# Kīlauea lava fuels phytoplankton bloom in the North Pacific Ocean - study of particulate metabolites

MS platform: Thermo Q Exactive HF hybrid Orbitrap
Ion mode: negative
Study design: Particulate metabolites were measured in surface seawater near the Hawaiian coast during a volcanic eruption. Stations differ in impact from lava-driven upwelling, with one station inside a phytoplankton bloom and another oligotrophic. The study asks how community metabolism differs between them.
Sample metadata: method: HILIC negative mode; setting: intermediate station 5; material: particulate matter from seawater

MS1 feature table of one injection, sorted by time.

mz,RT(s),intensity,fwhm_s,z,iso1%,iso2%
136.979,1174,9.6e4,28,-,-,-
311.898,1174,8.7e4,17,-,-,-
105.935,1174,2.3e5,119,-,-,-
60.974,1174,1.1e5,35,-,-,-
560.876,1175,8.3e4,11,-,-,-
318.887,1176,7.7e4,7,-,-,-
94.956,1177,9.5e4,16,-,-,-
148.051,1177,6.6e4,6,-,-,-
249.971,1178,1.1e5,6,-,-,-
310.898,1178,8.1e4,9,-,-,-
350.868,1179,6.5e4,7,-,-,-
133.017,1180,7.7e4,13,-,-,-
114.935,1181,3.3e5,5,-,-,-
60.947,1181,1.5e5,4,-,-,-
61.036,1181,1.4e5,7,-,-,-
134.985,1182,8.2e4,8,-,-,-
214.081,1183,2.0e5,12,-,-,-
61.027,1184,1.8e5,28,-,-,-
101.023,1184,1.4e5,23,-,-,-
265.944,1184,6.0e4,5,-,-,-
114.935,1185,3.5e5,10,-,-,-
171.138,1185,7.9e4,6,-,-,-
145.051,1185,2.7e5,18,-,-,-
123.055,1185,8.4e4,10,-,-,-
124.051,1185,8.4e4,8,-,-,-
86.024,1185,7.6e4,13,-,-,-
237.125,1185,7.3e4,10,-,-,-
107.024,1186,1.0e5,7,-,-,-
250.923,1186,6.4e4,6,-,-,-
194.959,1187,6.0e4,7,-,-,-
157.012,1187,5.8e4,8,-,-,-
87.008,1188,1.1e5,16,-,-,-
108.019,1188,1.0e5,11,-,-,-
94.956,1188,7.5e4,6,-,-,-
184.937,1188,6.4e4,10,-,-,-
60.869,1190,3.4e5,14,-,-,-
95.024,1190,8.7e4,16,-,-,-
249.971,1190,8.4e4,14,-,-,-
250.963,1190,6.5e4,10,-,-,-
61.009,1192,1.5e5,12,-,-,-
92.024,1193,1.3e5,11,-,-,-
163.062,1193,1.3e5,15,-,-,-
130.040,1193,9.4e4,8,-,-,-
61.017,1195,1.2e5,14,-,-,-
81.045,1196,1.1e5,12,-,-,-
60.974,1196,1.1e5,7,-,-,-
134.035,1196,1.0e5,7,-,-,-
312.398,1196,1.1e5,6,2,64,-
107.933,1197,1.2e5,90,-,-,-
190.918,1197,8.4e4,20,-,-,-
237.125,1198,1.1e5,12,-,-,-
165.019,1198,8.0e4,6,-,-,-
60.869,1199,2.7e5,6,-,-,-
136.939,1199,7.8e4,8,-,-,-
61.027,1200,2.0e5,36,-,-,-
60.974,1200,1.2e5,25,-,-,-
171.138,1200,8.4e4,19,-,-,-
166.952,1200,6.9e4,11,-,-,-
61.998,1202,1.3e5,9,-,-,-
212.834,1202,9.2e4,6,-,-,-
560.877,1203,8.9e4,21,-,-,-
250.963,1203,8.7e4,7,-,-,-
61.017,1205,2.3e5,21,-,-,-
270.066,1205,1.8e5,42,-,-,-
162.976,1205,1.3e5,149,-,-,-
61.009,1205,1.1e5,12,-,-,-
92.049,1206,3.5e5,22,-,-,-
93.033,1206,3.4e5,16,-,-,-
91.029,1206,3.4e5,4,-,-,-
205.159,1206,3.1e5,31,-,-,-
92.024,1206,2.6e5,4,-,-,-
95.024,1206,2.5e5,4,-,-,-
141.001,1206,2.4e5,40,-,-,-
61.027,1206,2.0e5,12,-,-,-
82.029,1206,2.0e5,7,-,-,-
81.045,1206,2.0e5,6,-,-,-
98.024,1206,1.7e5,11,-,-,-
121.051,1206,1.3e5,7,-,-,-
84.008,1206,6.9e4,9,-,-,-
161.979,1207,1.3e5,60,-,-,-
148.112,1207,8.4e4,6,-,-,-
96.008,1207,7.7e4,9,-,-,-
208.950,1207,1.6e5,60,-,-,-
101.060,1207,1.5e5,48,-,-,-
136.979,1207,1.3e5,19,-,-,-
87.044,1208,2.1e5,20,-,-,-
117.928,1208,9.4e4,5,-,-,-
61.036,1209,2.0e5,24,-,-,-
60.947,1209,1.9e5,24,-,-,-
207.953,1209,1.4e5,20,-,-,-
60.979,1209,1.2e5,12,-,-,-
156.000,1211,1.8e5,31,-,-,-
283.638,1211,1.4e5,71,-,-,-
139.937,1211,7.7e4,10,-,-,-
68.013,1212,3.1e5,4,-,-,-
73.028,1212,1.8e5,59,-,-,-
227.694,1212,1.4e5,17,-,-,-
218.970,1212,1.2e5,37,-,-,-
157.007,1213,7.6e4,6,-,-,-
60.967,1214,1.4e5,40,-,-,-
211.282,1214,9.7e4,17,-,-,-
165.018,1214,8.5e4,10,-,-,-
91.021,1215,1.9e5,21,-,-,-
283.629,1215,1.1e5,52,-,-,-
249.971,1215,1.0e5,27,-,-,-
310.898,1215,7.3e4,12,-,-,-
171.138,1215,5.7e4,5,-,-,-
138.913,1217,8.8e4,14,-,-,-
133.017,1218,8.3e4,6,-,-,-
227.691,1219,1.4e5,40,-,-,-
94.956,1219,9.2e4,11,-,-,-
129.091,1220,1.0e5,49,-,-,-
138.019,1221,9.8e4,46,-,-,-
61.009,1221,9.4e4,17,-,-,-
312.897,1221,8.4e4,16,-,-,-
194.905,1221,7.4e4,14,-,-,-
132.056,1223,3.0e5,5,-,-,-
145.051,1223,2.0e5,8,-,-,-
60.957,1223,1.8e5,22,-,-,-
65.013,1223,1.5e5,7,-,-,-
82.029,1223,1.4e5,7,-,-,-
163.062,1223,1.3e5,8,-,-,-
193.973,1223,9.8e4,37,-,-,-
87.008,1223,9.2e4,20,-,-,-
250.963,1223,7.5e4,14,-,-,-
311.898,1223,7.3e4,9,-,-,-
89.023,1223,6.6e4,19,-,-,-
213.074,1224,3.5e5,9,-,-,-
560.877,1224,9.7e4,16,-,-,-
230.955,1225,7.5e4,13,-,-,-
138.913,1226,8.4e4,8,-,-,-
112.985,1226,6.3e4,7,-,-,-
148.112,1226,6.1e4,5,-,-,-
157.123,1227,2.3e5,369,-,-,-
60.974,1227,1.0e5,11,-,-,-
148.051,1228,1.7e5,5,-,-,-
227.694,1228,1.5e5,12,-,-,-
105.045,1228,1.4e5,14,-,-,-
122.035,1228,1.1e5,13,-,-,-
214.832,1228,1.1e5,63,-,-,-
138.019,1228,9.6e4,15,-,-,-
136.939,1228,5.7e4,13,-,-,-
130.040,1229,1.5e5,13,-,-,-
118.040,1229,1.4e5,8,-,-,-
60.979,1229,9.4e4,17,-,-,-
237.125,1229,8.4e4,9,-,-,-
184.938,1229,7.2e4,12,-,-,-
136.979,1229,6.2e4,11,-,-,-
125.899,1231,2.5e5,8,-,-,-
211.282,1231,8.0e4,13,-,-,-
61.017,1232,1.3e5,11,-,-,-
89.023,1233,1.0e5,20,-,-,-
61.002,1236,2.8e5,3,-,-,-
214.081,1236,2.3e5,6,-,-,-
148.112,1236,7.5e4,11,-,-,-
263.912,1236,6.5e4,10,-,-,-
171.138,1237,6.8e4,5,-,-,-
125.899,1238,3.1e5,38,-,-,-
237.125,1238,6.6e4,5,-,-,-
194.905,1238,6.5e4,10,-,-,-
68.013,1239,3.1e5,6,-,-,-
81.045,1239,1.7e5,5,-,-,-
136.051,1239,1.7e5,15,-,-,-
65.013,1239,1.4e5,10,-,-,-
163.062,1239,1.4e5,14,-,-,-
134.035,1239,1.3e5,6,-,-,-
105.045,1239,1.3e5,5,-,-,-
107.024,1239,1.1e5,7,-,-,-
193.973,1239,5.5e4,5,-,-,-
112.984,1239,8.4e4,7,-,-,-
172.976,1239,6.7e4,15,-,-,-
129.055,1239,6.2e4,6,-,-,-
60.947,1241,1.4e5,8,-,-,-
61.036,1241,1.3e5,7,-,-,-
311.399,1241,6.9e4,9,-,-,-
60.979,1242,9.5e4,16,-,-,-
212.834,1242,8.6e4,25,-,-,-
60.869,1243,3.2e5,6,-,-,-
61.027,1243,1.8e5,18,-,-,-
117.018,1243,7.8e4,5,-,-,-
136.939,1243,7.2e4,7,-,-,-
213.074,1244,2.9e5,11,-,-,-
250.923,1244,5.6e4,6,-,-,-
82.029,1245,1.7e5,14,-,-,-
171.138,1245,9.1e4,5,-,-,-
145.051,1246,2.0e5,7,-,-,-
105.045,1246,1.1e5,14,-,-,-
171.067,1246,9.8e4,4,-,-,-
132.056,1247,2.7e5,6,-,-,-
121.051,1247,1.8e5,11,-,-,-
131.035,1247,1.6e5,6,-,-,-
92.024,1247,1.4e5,17,-,-,-
148.051,1247,1.3e5,20,-,-,-
118.040,1247,1.1e5,6,-,-,-
150.066,1247,8.1e4,9,-,-,-
560.876,1248,7.6e4,6,-,-,-
227.695,1249,1.3e5,16,-,-,-
328.906,1249,7.9e4,5,-,-,-
85.028,1249,6.7e4,6,-,-,-
237.125,1250,7.9e4,8,-,-,-
150.959,1250,2.1e5,136,-,-,-
249.971,1250,9.2e4,6,-,-,-
96.976,1252,8.8e4,20,-,-,-
99.925,1253,5.7e4,6,-,-,-
61.017,1254,1.6e5,9,-,-,-
131.035,1255,1.6e5,5,-,-,-
120.056,1255,1.3e5,12,-,-,-
122.035,1255,1.2e5,10,-,-,-
129.055,1255,6.8e4,11,-,-,-
250.963,1256,7.4e4,9,-,-,-
76.997,1256,7.3e4,17,-,-,-
157.012,1258,7.2e4,5,-,-,-
193.973,1259,9.8e4,40,-,-,-
172.976,1259,6.5e4,20,-,-,-
191.975,1260,2.7e5,314,-,-,-
61.036,1260,1.2e5,12,-,-,-
264.943,1260,1.0e5,91,-,-,-
214.832,1260,7.4e4,10,-,-,-
60.957,1261,1.2e5,5,-,-,-
228.070,1261,1.0e5,28,-,-,-
145.051,1261,1.3e5,4,-,-,-
92.024,1262,7.2e4,5,-,-,-
138.019,1262,6.9e4,19,-,-,-
148.051,1262,6.6e4,5,-,-,-
109.040,1263,3.4e5,5,-,-,-
60.974,1263,1.3e5,37,-,-,-
61.009,1263,1.2e5,37,-,-,-
133.017,1263,4.6e4,7,-,-,-
60.957,1264,2.2e5,20,-,-,-
218.970,1264,1.1e5,24,-,-,-
138.913,1264,8.3e4,30,-,-,-
89.023,1264,8.3e4,7,-,-,-
98.966,1264,7.0e4,6,-,-,-
60.976,1265,9.3e4,6,-,-,-
104.985,1266,2.0e5,33,-,-,-
190.918,1266,1.1e5,78,-,-,-
96.976,1267,5.5e4,6,-,-,-
60.869,1268,3.5e5,3,-,-,-
82.029,1268,1.4e5,13,-,-,-
136.979,1268,7.8e4,14,-,-,-
107.035,1269,3.3e5,5,-,-,-
237.125,1269,1.0e5,12,-,-,-
61.017,1270,2.0e5,4,-,-,-
135.982,1270,1.7e5,9,-,-,-
227.691,1270,1.4e5,39,-,-,-
95.979,1271,9.3e4,72,-,-,-
149.962,1272,2.0e5,160,-,-,-
222.930,1272,1.2e5,25,-,-,-
60.947,1272,1.5e5,24,-,-,-
61.027,1273,1.8e5,10,-,-,-
163.062,1274,1.4e5,7,-,-,-
218.970,1274,1.3e5,20,-,-,-
105.045,1274,1.1e5,7,-,-,-
133.051,1274,8.8e4,6,-,-,-
117.018,1274,5.3e4,7,-,-,-
116.933,1275,2.6e5,40,-,-,-
86.024,1275,7.0e4,8,-,-,-
92.024,1276,1.4e5,7,-,-,-
141.937,1276,1.2e5,26,-,-,-
237.124,1276,7.7e4,6,-,-,-
214.081,1277,2.3e5,23,-,-,-
103.988,1277,1.7e5,36,-,-,-
61.017,1277,1.3e5,5,-,-,-
161.979,1278,1.4e5,17,-,-,-
171.138,1278,8.4e4,7,-,-,-
228.871,1278,8.3e4,12,-,-,-
130.983,1279,1.7e5,20,-,-,-
60.967,1279,1.2e5,6,-,-,-
283.630,1279,7.5e4,17,-,-,-
224.878,1280,2.4e5,28,-,-,-
140.965,1280,1.3e5,110,-,-,-
138.943,1280,9.8e4,18,-,-,-
96.976,1280,6.3e4,8,-,-,-
226.875,1281,1.5e5,18,-,-,-
94.956,1281,7.4e4,11,-,-,-
129.055,1281,5.5e4,19,-,-,-
228.070,1282,1.1e5,21,-,-,-
164.939,1283,1.2e5,108,-,-,-
186.933,1283,1.8e5,18,-,-,-
176.956,1284,2.2e5,121,-,-,-
138.940,1284,1.6e5,17,-,-,-
94.963,1284,1.5e5,141,-,-,-
200.912,1284,1.0e5,22,-,-,-
249.971,1284,1.0e5,24,-,-,-
129.091,1284,8.1e4,42,-,-,-
171.138,1284,7.3e4,10,-,-,-
111.936,1285,2.4e5,21,-,-,-
61.009,1285,1.3e5,12,-,-,-
136.948,1287,2.3e5,17,-,-,-
136.978,1287,8.7e4,7,-,-,-
348.870,1287,8.2e4,6,-,-,-
214.082,1288,2.9e5,14,-,-,-
60.957,1288,1.6e5,8,-,-,-
61.017,1288,8.7e4,12,-,-,-
61.027,1289,2.1e5,19,-,-,-
213.074,1290,3.0e5,7,-,-,-
96.044,1292,2.7e5,5,-,-,-
85.028,1292,2.2e5,3,-,-,-
73.028,1292,2.1e5,21,-,-,-
101.023,1292,2.0e5,5,-,-,-
227.058,1292,8.6e4,6,-,-,-
